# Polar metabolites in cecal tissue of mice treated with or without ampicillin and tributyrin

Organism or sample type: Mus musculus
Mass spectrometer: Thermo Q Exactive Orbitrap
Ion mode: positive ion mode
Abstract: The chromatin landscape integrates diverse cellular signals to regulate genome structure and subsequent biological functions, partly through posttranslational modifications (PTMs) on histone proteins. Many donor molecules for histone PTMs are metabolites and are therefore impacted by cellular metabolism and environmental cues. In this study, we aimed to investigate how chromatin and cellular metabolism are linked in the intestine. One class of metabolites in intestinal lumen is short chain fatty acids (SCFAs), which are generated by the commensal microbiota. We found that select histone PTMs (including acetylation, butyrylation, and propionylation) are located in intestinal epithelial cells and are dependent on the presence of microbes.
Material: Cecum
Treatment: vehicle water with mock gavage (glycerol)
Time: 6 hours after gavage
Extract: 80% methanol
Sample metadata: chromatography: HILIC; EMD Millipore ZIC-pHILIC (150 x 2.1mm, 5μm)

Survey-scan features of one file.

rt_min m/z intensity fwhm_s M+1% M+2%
4.94 706.538 7.7e4 54 - -
4.94 728.557 6.8e4 36 - -
4.94 800.652 5.9e4 30 - -
4.94 864.645 4.8e4 15 - -
4.94 801.619 4.3e4 7 - -
4.94 866.587 4.3e4 9 - -
4.94 723.592 4.1e4 11 - -
4.94 798.636 3.6e4 24 - -
4.97 235.119 2.4e5 15 11 -
4.97 204.123 2.1e5 16 - -
4.97 126.055 9.7e4 16 - -
4.97 304.300 9.1e4 20 19 -
4.97 127.050 6.7e4 15 - -
4.97 169.086 5.8e4 18 - -
4.97 782.602 1.1e5 64 57 -
4.97 719.540 1.1e5 47 - -
4.97 717.525 9.0e4 56 - -
4.97 830.568 8.7e4 47 48 -
4.97 833.588 8.5e4 43 - -
4.97 815.691 8.3e4 35 - -
4.97 765.525 6.9e4 64 - -
4.97 692.521 6.1e4 51 - -
4.97 772.620 6.0e4 54 63 -
4.97 774.636 5.9e4 18 - -
4.97 767.577 4.8e4 26 - -
4.97 797.587 4.1e4 51 - -
4.97 626.521 4.0e4 15 - -
4.97 505.352 4.0e4 6 - -
4.97 537.535 3.6e4 138 - -
5.00 87.055 9.4e4 17 - -
5.00 730.573 9.3e4 56 41 -
5.00 610.540 8.1e4 68 - -
5.00 691.510 5.4e4 26 - -
5.00 832.698 5.1e4 22 - -
5.00 819.594 3.9e4 7 - -
5.00 795.608 3.9e4 34 - -
5.00 775.603 3.6e4 49 - -
5.03 109.032 7.2e4 11 - -
5.03 634.540 8.3e4 72 - -
5.03 842.662 5.2e4 52 - -
